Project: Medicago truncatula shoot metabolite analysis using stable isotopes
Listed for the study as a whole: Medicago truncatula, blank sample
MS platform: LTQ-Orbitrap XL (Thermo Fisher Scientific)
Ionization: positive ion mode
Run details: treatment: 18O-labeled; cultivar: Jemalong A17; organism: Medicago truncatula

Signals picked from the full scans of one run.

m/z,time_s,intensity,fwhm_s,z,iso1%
175.107,341,7.8e5,4,-,-
157.108,341,7.4e5,7,-,-
175.119,344,8.9e7,6,1,0
156.077,344,3.0e6,10,1,8
307.173,344,2.6e6,5,-,-
134.064,346,1.3e7,8,-,-
171.017,346,1.1e7,6,1,4
108.054,346,2.0e6,8,-,-
155.043,346,1.6e6,8,-,-
133.061,347,2.8e8,9,1,5
793.329,347,2.5e6,8,1,47
595.248,347,2.2e6,8,2,43
925.382,347,2.1e6,8,1,75
267.119,347,1.8e6,9,1,8
529.723,347,1.7e6,8,2,83
859.356,347,1.4e6,8,2,59
837.347,347,1.3e6,6,3,98
881.365,347,1.3e6,6,3,91
727.302,347,1.2e6,8,2,61
793.663,347,1.1e6,6,3,99
925.717,347,9.8e5,6,3,103
991.409,347,9.8e5,8,2,64
793.830,347,9.1e5,8,2,132
1057.436,347,7.7e5,8,2,85
529.222,349,8.2e6,8,1,17
397.168,349,5.8e6,9,1,13
133.058,349,3.8e6,9,-,-
661.275,349,3.0e6,8,1,25
133.056,349,2.5e6,8,-,-
134.058,349,2.3e6,9,1,4
133.065,349,2.2e6,9,-,-
116.034,349,2.0e6,9,-,-
133.068,349,1.1e6,8,-,-
1014.086,349,1.1e6,6,-,-
969.735,349,9.7e5,6,-,-
133.053,349,9.0e5,6,-,-
661.777,349,8.7e5,8,2,86
133.072,349,8.2e5,6,-,-
133.050,349,7.6e5,8,-,-
133.051,349,7.4e5,6,-,-
133.061,350,3.2e8,9,1,4
578.210,352,1.5e6,8,1,21
627.199,352,1.3e6,7,1,25
644.237,352,1.0e6,11,2,40
495.145,352,1.0e6,7,1,11
759.253,352,1.0e6,6,1,22
133.061,353,1.2e8,4,-,-
134.045,353,2.4e6,9,1,4
120.066,355,8.2e5,5,-,-
133.061,356,6.9e7,5,-,-
130.050,356,5.6e6,4,1,6
279.130,356,2.5e6,7,1,11
184.073,356,2.4e6,4,1,10
102.055,356,1.9e6,10,1,5
293.146,356,8.6e5,5,-,-
147.077,358,3.4e7,8,1,6
184.074,359,3.7e6,5,1,6
120.066,359,3.0e6,8,1,6
189.135,359,2.4e6,4,-,-
265.117,360,8.6e5,8,1,11
148.061,362,1.1e6,4,-,-
265.112,363,7.7e7,7,1,12
189.135,363,5.3e6,5,1,8
122.071,363,2.7e6,7,-,-
133.561,363,1.7e6,5,-,-
144.048,363,1.4e6,7,-,-
266.110,363,1.1e6,7,1,14
148.061,364,9.3e6,4,1,5
134.081,364,1.8e6,4,1,6
134.081,367,1.6e6,6,1,7
102.055,367,1.1e6,8,-,-
104.107,369,9.6e6,6,1,5
176.103,370,1.3e6,6,1,6
262.104,370,1.0e6,8,1,11
104.107,372,8.0e6,6,1,7
104.071,372,1.5e6,8,1,5
133.061,373,7.2e6,17,-,-
117.030,377,1.0e6,11,1,3
102.055,377,8.7e5,16,-,-
177.062,378,2.3e7,5,1,0
134.056,378,3.6e6,5,1,7
117.030,378,1.0e6,5,1,3
177.062,381,4.8e7,8,1,0
353.117,381,1.4e7,8,1,9
134.056,381,7.2e6,9,1,3
178.065,381,2.2e6,11,-,-
529.172,381,2.1e6,8,1,13
705.227,381,1.5e6,8,1,15
215.018,383,3.3e6,14,1,5
309.116,383,2.3e6,13,1,10
375.099,383,1.2e6,13,1,9
199.044,384,1.5e6,14,1,5
118.086,387,9.2e5,9,1,5
203.150,387,8.1e5,10,1,9
133.061,389,5.1e6,21,1,5
519.179,393,5.1e6,10,1,18
475.178,394,4.1e6,13,1,19
381.080,394,3.8e6,13,1,13
861.296,394,1.3e6,8,1,32
723.197,394,9.0e5,10,1,23
360.150,396,8.2e6,12,1,13
116.071,396,6.3e6,5,1,6
159.051,396,4.8e6,8,1,4
325.113,396,3.0e6,10,1,13
343.124,396,2.2e6,10,1,14
702.267,396,1.7e6,10,1,24
707.223,396,1.3e6,10,1,28
339.115,396,1.2e6,10,1,11
1044.384,396,9.0e5,10,1,41
685.241,396,9.0e5,10,1,28
365.106,398,2.4e6,15,1,14
116.046,398,9.8e5,7,1,5
458.188,398,9.7e5,8,1,17
134.081,399,2.0e6,8,1,5
161.092,399,1.2e6,9,1,6
302.145,401,3.0e6,7,1,10
285.118,401,2.0e6,7,1,12
123.065,401,1.2e6,7,1,4
323.074,401,1.2e6,9,1,11
417.172,401,1.1e6,9,1,13
307.100,401,9.4e5,9,1,12
315.129,405,1.5e6,9,1,12
153.076,405,1.3e6,9,1,5
133.061,406,4.2e6,10,-,-
337.111,406,9.3e5,9,1,13
353.085,406,7.7e5,9,-,-
332.156,406,7.6e5,9,-,-
138.055,410,9.8e7,5,1,0
139.058,410,7.3e6,8,1,3
275.103,410,5.6e6,8,1,15
139.058,411,6.1e6,6,1,4
138.057,411,2.3e6,6,1,8
138.055,413,8.2e7,10,1,0
162.113,414,9.4e5,8,-,-
330.140,416,1.2e6,10,1,12
247.043,418,1.2e6,17,1,8
263.017,418,9.4e5,19,1,9
130.086,418,9.1e5,6,1,7
224.059,418,8.0e5,8,1,13
175.108,419,7.1e6,5,1,8
242.087,419,1.2e6,16,1,8
198.088,419,1.1e6,8,1,8
238.038,419,7.8e5,8,1,7
175.108,421,6.8e6,8,1,8
147.065,421,1.2e6,6,-,-
193.071,422,4.6e6,6,1,8
233.063,422,3.0e6,6,1,8
228.108,422,2.2e6,6,-,-
249.037,422,1.7e6,6,-,-
459.103,422,7.4e5,6,-,-
144.102,424,3.0e7,6,1,15
344.156,424,9.4e5,6,1,11
287.197,425,1.1e7,6,1,15
242.124,425,3.6e6,7,1,8
316.161,425,2.4e6,7,1,11
299.134,425,2.3e6,7,1,11
137.081,425,1.8e6,7,1,6
247.079,425,1.5e6,7,1,7
146.092,425,1.5e6,4,-,-
321.116,425,1.4e6,7,1,10
263.053,425,1.0e6,7,-,-
337.090,425,8.3e5,7,1,11
144.102,427,6.0e7,6,1,7
302.135,427,1.3e7,6,1,14
145.105,427,3.9e6,9,1,3
225.097,427,3.8e6,6,1,8
340.124,427,2.3e6,6,1,13
256.082,427,2.1e6,7,1,11
150.078,427,1.9e6,4,-,-
202.082,427,1.8e6,6,1,8
348.071,427,1.7e6,6,1,12
163.060,427,1.6e6,6,1,5
219.061,427,1.4e6,6,-,-
282.101,427,1.4e6,6,-,-
170.056,427,1.4e6,6,-,-
217.130,427,1.2e6,4,-,-
664.117,427,9.9e5,6,-,-
160.072,427,9.3e5,4,-,-
194.055,427,9.3e5,6,-,-
269.123,427,7.8e5,4,-,-
273.192,428,2.6e6,6,-,-
289.187,428,2.3e6,6,-,-
147.096,428,8.3e5,6,-,-
332.134,430,5.9e6,9,1,14
118.086,432,2.1e7,4,1,6
144.102,432,6.4e6,6,-,-
354.176,432,9.5e5,6,1,14
118.086,434,1.5e7,4,1,8
254.124,435,8.2e5,16,1,10
158.118,437,8.6e5,5,-,-
133.061,438,2.0e6,36,-,-
138.055,438,1.3e6,20,-,-
158.118,443,3.3e6,9,1,9
158.118,449,3.1e6,13,1,9
144.102,461,2.9e6,39,-,-
118.086,469,7.3e5,21,-,-
118.086,476,1.0e6,13,-,-
118.086,486,1.1e6,15,1,6
118.086,493,9.6e5,11,-,-
144.102,493,8.6e5,9,-,-
